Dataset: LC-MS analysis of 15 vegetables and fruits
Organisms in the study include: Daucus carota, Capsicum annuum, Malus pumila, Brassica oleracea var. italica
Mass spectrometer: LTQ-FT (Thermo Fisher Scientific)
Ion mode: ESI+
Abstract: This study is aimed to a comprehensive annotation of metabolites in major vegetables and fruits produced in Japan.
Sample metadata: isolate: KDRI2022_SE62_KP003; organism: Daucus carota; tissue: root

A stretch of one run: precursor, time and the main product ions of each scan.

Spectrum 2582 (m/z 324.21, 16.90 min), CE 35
major (above 10% of base peak): m/z 268.10
minor (below 10%): m/z 212.08

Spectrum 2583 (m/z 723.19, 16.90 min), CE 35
major (above 10% of base peak): m/z 530.99,589.01

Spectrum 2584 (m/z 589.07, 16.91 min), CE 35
major (above 10% of base peak): m/z 276.95,306.96,366.93,391.02,396.87,408.96,427.05
minor (below 10%): m/z 318.94,336.79,373.08,425.94,544.93,570.84

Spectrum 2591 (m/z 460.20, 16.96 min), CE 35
major (above 10% of base peak): m/z 143.80,151.97,277.06,279.91,284.43,289.05,297.91,309.59,324.53,325.14,326.83,328.33,343.17,344.84,361.43,386.51,416.22,418.81
minor (below 10%): m/z 163.21,239.14,258.98,281.75,306.93,313.75,338.21,369.96,441.21

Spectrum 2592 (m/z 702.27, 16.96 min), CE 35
major (above 10% of base peak): m/z 410.58,431.39,510.13,658.01

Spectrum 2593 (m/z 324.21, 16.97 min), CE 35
major (above 10% of base peak): m/z 268.10
minor (below 10%): m/z 212.10

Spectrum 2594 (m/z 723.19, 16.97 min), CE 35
major (above 10% of base peak): m/z 452.94,460.10,530.36,559.15

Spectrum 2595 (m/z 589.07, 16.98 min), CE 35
major (above 10% of base peak): m/z 276.95,306.88,367.05,396.95,409.04,427.01
minor (below 10%): m/z 318.92,336.95,372.91,390.93,545.12,570.91

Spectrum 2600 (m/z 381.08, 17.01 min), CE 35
major (above 10% of base peak): m/z 200.92,219.00,290.92,318.94,335.33,337.05,344.97,362.97
minor (below 10%): m/z 213.21,243.20,274.90,276.95,308.01,314.04,317.76,320.90,336.30,361.29

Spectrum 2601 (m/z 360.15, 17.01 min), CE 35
major (above 10% of base peak): m/z 289.59,325.42,326.02,343.11,343.85
minor (below 10%): m/z 128.08,145.01,162.81,180.04,181.10,199.01,212.20,214.06,227.12,242.06,246.15,248.13,254.68,259.63,270.86,277.60,284.87,307.20,307.98,312.63,314.85,316.22,322.83,341.12

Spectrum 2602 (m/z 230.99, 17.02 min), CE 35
major (above 10% of base peak): m/z 126.90,140.86,167.96,168.87,184.99,195.06,202.10,213.03
minor (below 10%): m/z 69.86,80.94,95.17,99.95,110.93,111.92,113.90,114.80,117.05,120.87,141.92,142.92,146.77,152.07,158.87,166.94,175.13,183.03,183.97,186.77,189.02,189.75,193.93,198.85,200.66,202.90,212.08,215.98

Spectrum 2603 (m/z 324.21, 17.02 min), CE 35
major (above 10% of base peak): m/z 268.14
minor (below 10%): m/z 212.02

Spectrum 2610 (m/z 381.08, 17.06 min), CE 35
major (above 10% of base peak): m/z 200.91,218.99,290.79,335.93,337.02,345.03,362.91
minor (below 10%): m/z 194.22,237.21,243.15,247.15,274.91,277.07,300.80,319.12,320.91,334.90

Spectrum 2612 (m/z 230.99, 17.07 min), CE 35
major (above 10% of base peak): m/z 158.94,168.90,183.05,183.96,184.94,186.90,203.01,212.05,213.00
minor (below 10%): m/z 95.00,113.78,114.70,126.91,128.97,132.92,134.99,140.65,142.04,142.85,143.98,145.26,148.10,149.11,158.19,161.17,167.98,170.85,172.44,175.13,181.77,185.91,189.39,190.00,195.01,200.92,202.01

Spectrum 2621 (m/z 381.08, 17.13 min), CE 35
major (above 10% of base peak): m/z 200.97,219.00,243.07,319.11,337.10,345.09,362.88
minor (below 10%): m/z 145.06,202.15,212.98,234.85,261.29,262.99,275.02,290.91,303.03,322.13,329.18,334.93,351.12

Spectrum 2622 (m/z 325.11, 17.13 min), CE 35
major (above 10% of base peak): m/z 268.15,269.11
minor (below 10%): m/z 212.02,288.81

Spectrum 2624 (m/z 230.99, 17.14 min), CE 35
major (above 10% of base peak): m/z 140.84,142.05,144.96,157.11,158.87,167.11,168.87,170.93,182.94,184.07,184.90,188.99,194.97,203.04,212.19,213.07
minor (below 10%): m/z 110.79,114.84,126.99,133.20,135.94,142.83,146.13,146.97,157.90,171.95,174.05,182.08,186.96,189.87,193.94,201.05,202.12,206.97,211.21,214.15

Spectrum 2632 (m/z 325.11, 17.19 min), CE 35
major (above 10% of base peak): m/z 268.12,269.22
minor (below 10%): m/z 212.01,288.79,306.90

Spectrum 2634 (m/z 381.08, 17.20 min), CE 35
major (above 10% of base peak): m/z 200.87,201.92,215.82,219.04,219.92,229.87,242.01,254.03,262.08,265.92,268.12,269.00,292.27,320.13,336.00,338.00,346.07,364.12
minor (below 10%): m/z 107.89,145.73,183.97,186.18,214.47,218.20,227.83,244.18,249.12,258.18,274.86,275.84,291.32,298.13,310.25,316.27,341.07,347.50

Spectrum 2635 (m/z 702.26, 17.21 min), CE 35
major (above 10% of base peak): m/z 461.74,567.65,665.75

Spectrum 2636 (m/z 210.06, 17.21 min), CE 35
major (above 10% of base peak): m/z 192.82
minor (below 10%): m/z 174.93

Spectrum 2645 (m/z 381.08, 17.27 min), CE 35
major (above 10% of base peak): m/z 179.88,199.67,200.92,202.01,215.96,218.90,220.02,229.99,241.71,258.15,270.18,291.81,338.00,345.87,363.90
minor (below 10%): m/z 140.04,161.97,173.94,183.97,186.10,189.77,217.74,223.74,228.14,234.01,244.15,246.66,262.22,265.73,267.82,277.98,319.85,335.94,361.45,362.12,365.06

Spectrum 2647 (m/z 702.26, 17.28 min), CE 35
major (above 10% of base peak): m/z 297.88,348.16,373.73,397.33,431.68,503.49,589.81,669.26,684.09

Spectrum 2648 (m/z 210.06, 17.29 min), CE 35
major (above 10% of base peak): m/z 192.82
minor (below 10%): m/z 174.94

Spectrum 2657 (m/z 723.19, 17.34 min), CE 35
major (above 10% of base peak): m/z 512.79,589.13,590.54,625.30,641.65,693.27

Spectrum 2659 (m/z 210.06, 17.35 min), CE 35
major (above 10% of base peak): m/z 192.83
minor (below 10%): m/z 174.84

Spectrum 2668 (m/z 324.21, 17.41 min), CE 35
major (above 10% of base peak): m/z 268.14
minor (below 10%): m/z 212.11

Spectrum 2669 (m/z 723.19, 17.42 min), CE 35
major (above 10% of base peak): m/z 291.01,589.00,611.11,619.51,705.13

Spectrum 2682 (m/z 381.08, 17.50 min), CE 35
major (above 10% of base peak): m/z 200.98,219.00,243.19,275.11,335.90,336.93,362.95
minor (below 10%): m/z 129.93,158.99,210.29,217.07,251.30,257.21,261.25,264.99,267.21,278.19,290.73,319.01,320.55,322.09,334.37,335.22,344.89

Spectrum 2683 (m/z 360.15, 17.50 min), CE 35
major (above 10% of base peak): m/z 198.95,245.83,271.06,278.06,289.97,294.00,307.15,315.06,324.48,325.39,326.00,343.17,343.90
minor (below 10%): m/z 128.21,145.08,168.91,179.97,180.87,193.25,197.37,203.23,221.19,224.09,258.90,259.88,273.06,289.01,299.07,307.88,311.39,319.94,331.89,333.52,341.28

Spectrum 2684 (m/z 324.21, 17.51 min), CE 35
major (above 10% of base peak): m/z 268.12
minor (below 10%): m/z 212.10

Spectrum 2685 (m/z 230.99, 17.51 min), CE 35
major (above 10% of base peak): m/z 126.69,139.11,140.85,142.96,146.96,158.86,168.88,185.01,186.29,187.02,189.31,189.93,195.10,202.10,203.08,212.00,213.02
minor (below 10%): m/z 68.82,69.81,71.02,98.78,114.90,128.94,129.85,142.11,147.79,152.97,158.02,165.97,171.06,175.03,182.91,183.96,194.10,215.06,221.01

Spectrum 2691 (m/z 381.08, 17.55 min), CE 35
major (above 10% of base peak): m/z 200.94,218.91,274.86,337.09,345.09,363.01
minor (below 10%): m/z 168.99,210.20,247.22,248.99,260.93,264.57,291.02,318.90,335.08,358.00,363.98

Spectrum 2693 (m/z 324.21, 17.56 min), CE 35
major (above 10% of base peak): m/z 268.13
minor (below 10%): m/z 212.11

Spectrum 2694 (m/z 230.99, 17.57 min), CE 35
major (above 10% of base peak): m/z 140.89,142.17,144.91,158.82,169.02,184.98,186.92,188.83,189.90,202.07,202.98,212.08,213.02
minor (below 10%): m/z 99.05,125.00,126.91,128.95,130.97,138.00,142.90,146.93,153.42,157.03,166.05,167.00,172.73,174.93,182.95,183.98,194.86,201.29,204.53,207.90,210.19,214.33,216.00

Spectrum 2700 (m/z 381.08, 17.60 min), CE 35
major (above 10% of base peak): m/z 200.96,219.00,337.11,362.91
minor (below 10%): m/z 243.01,275.02,295.38,297.15,307.06,313.89,319.09,335.15,335.92,344.94,363.93

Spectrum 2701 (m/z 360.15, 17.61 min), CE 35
major (above 10% of base peak): m/z 198.96,289.62,307.83,325.13,325.91,343.12,343.98
minor (below 10%): m/z 120.10,126.91,127.99,130.97,133.17,162.42,163.74,175.10,180.94,217.19,230.09,260.12,268.92,271.02,279.09,290.32,299.02,314.89,320.10,324.24,341.07

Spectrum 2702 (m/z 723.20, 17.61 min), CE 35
major (above 10% of base peak): m/z 501.21

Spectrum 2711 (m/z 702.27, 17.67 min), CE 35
major (above 10% of base peak): m/z 360.01,409.71,547.77,568.36,572.25,658.01,684.04

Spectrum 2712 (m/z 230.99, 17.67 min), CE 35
major (above 10% of base peak): m/z 126.83,140.91,143.02,158.95,167.03,168.93,185.02,186.80,189.90,203.05,212.11,213.02
minor (below 10%): m/z 70.06,94.95,97.92,102.04,123.16,128.93,142.10,144.05,145.09,147.09,153.16,160.83,170.33,171.14,175.06,182.99,184.24,189.09,194.98,200.86,202.38,214.06,222.46,230.89
